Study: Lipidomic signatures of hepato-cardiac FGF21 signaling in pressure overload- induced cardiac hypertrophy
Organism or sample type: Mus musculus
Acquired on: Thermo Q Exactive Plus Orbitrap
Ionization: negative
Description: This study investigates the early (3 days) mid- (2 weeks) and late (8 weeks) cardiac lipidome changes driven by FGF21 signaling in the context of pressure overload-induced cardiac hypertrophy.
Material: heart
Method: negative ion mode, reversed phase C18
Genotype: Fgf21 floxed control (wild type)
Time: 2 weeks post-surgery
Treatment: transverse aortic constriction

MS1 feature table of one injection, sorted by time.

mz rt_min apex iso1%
299.016 7.50 1.2e5 -
943.557 7.50 1.2e5 41
405.018 7.50 1.1e5 -
537.018 7.50 8.4e4 -
321.018 7.50 8.2e4 -
643.041 7.50 7.9e4 -
279.006 7.50 7.6e4 -
915.468 7.50 7.4e4 -
457.032 7.50 7.3e4 -
657.057 7.50 7.1e4 -
216.992 7.50 6.6e4 -
567.028 7.50 6.5e4 -
152.995 7.52 1.2e5 -
401.006 7.52 1.1e5 -
383.016 7.52 1.1e5 -
206.988 7.52 9.3e4 -
365.025 7.52 9.1e4 -
583.040 7.52 8.9e4 -
301.012 7.52 8.0e4 -
257.005 7.52 7.9e4 -
599.035 7.52 7.4e4 -
427.041 7.52 7.0e4 -
631.041 7.52 6.8e4 -
977.507 7.53 2.2e5 -
204.940 7.53 1.0e5 -
209.003 7.53 1.0e5 -
561.037 7.53 9.3e4 -
433.048 7.53 7.4e4 -
513.036 7.53 7.2e4 -
619.042 7.53 6.9e4 -
224.995 7.53 6.9e4 -
609.055 7.53 6.9e4 -
655.042 7.53 6.7e4 -
227.013 7.53 6.6e4 -
591.048 7.53 6.6e4 -
507.029 7.53 6.5e4 -
948.471 7.54 2.0e5 90
896.564 7.54 9.6e4 59
451.039 7.54 9.1e4 -
313.012 7.54 8.3e4 -
836.439 7.55 9.9e4 -
1478.023 7.57 1.5e5 89
886.439 7.57 1.2e5 -
373.011 7.57 1.1e5 -
874.561 7.57 9.1e4 -
171.006 7.57 7.4e4 -
693.038 7.57 6.6e4 -
597.055 7.58 7.2e4 -
182.986 7.58 7.2e4 -
701.045 7.58 6.5e4 -
891.597 7.59 2.1e5 39
415.022 7.59 1.2e5 -
769.538 7.59 1.1e5 -
551.034 7.59 9.4e4 -
230.988 7.59 7.6e4 -
938.456 7.59 7.2e4 -
629.025 7.59 6.5e4 -
887.438 7.60 3.6e5 -
435.028 7.60 7.6e4 -
569.045 7.60 7.6e4 -
573.037 7.60 7.1e4 -
667.061 7.60 7.1e4 -
180.991 7.60 6.7e4 -
818.534 7.61 2.0e5 -
465.018 7.61 1.1e5 -
283.001 7.61 1.0e5 -
799.542 7.61 9.7e4 -
371.015 7.61 8.9e4 -
363.010 7.61 6.5e4 -
734.514 7.62 1.6e5 51
220.887 7.62 8.9e4 -
904.608 7.62 8.5e4 78
369.036 7.62 7.6e4 -
890.592 7.63 3.7e5 -
355.020 7.63 1.5e5 -
170.986 7.63 1.4e5 -
433.012 7.63 1.0e5 -
529.031 7.63 9.1e4 -
950.559 7.63 8.4e4 -
230.988 7.63 8.0e4 -
264.991 7.63 7.7e4 -
249.016 7.63 7.4e4 -
563.016 7.63 6.9e4 -
661.032 7.63 6.5e4 -
776.562 7.64 8.7e4 -
162.998 7.64 8.4e4 -
675.047 7.64 8.1e4 -
720.498 7.64 7.4e4 -
433.048 7.64 6.8e4 -
625.050 7.64 6.7e4 -
214.993 7.66 1.0e5 -
387.027 7.66 9.8e4 -
986.512 7.66 8.9e4 -
268.986 7.66 7.8e4 -
413.006 7.66 7.2e4 -
453.019 7.66 6.8e4 -
336.993 7.66 6.5e4 -
984.513 7.67 8.0e4 -
185.002 7.67 7.0e4 -
195.006 7.67 7.0e4 -
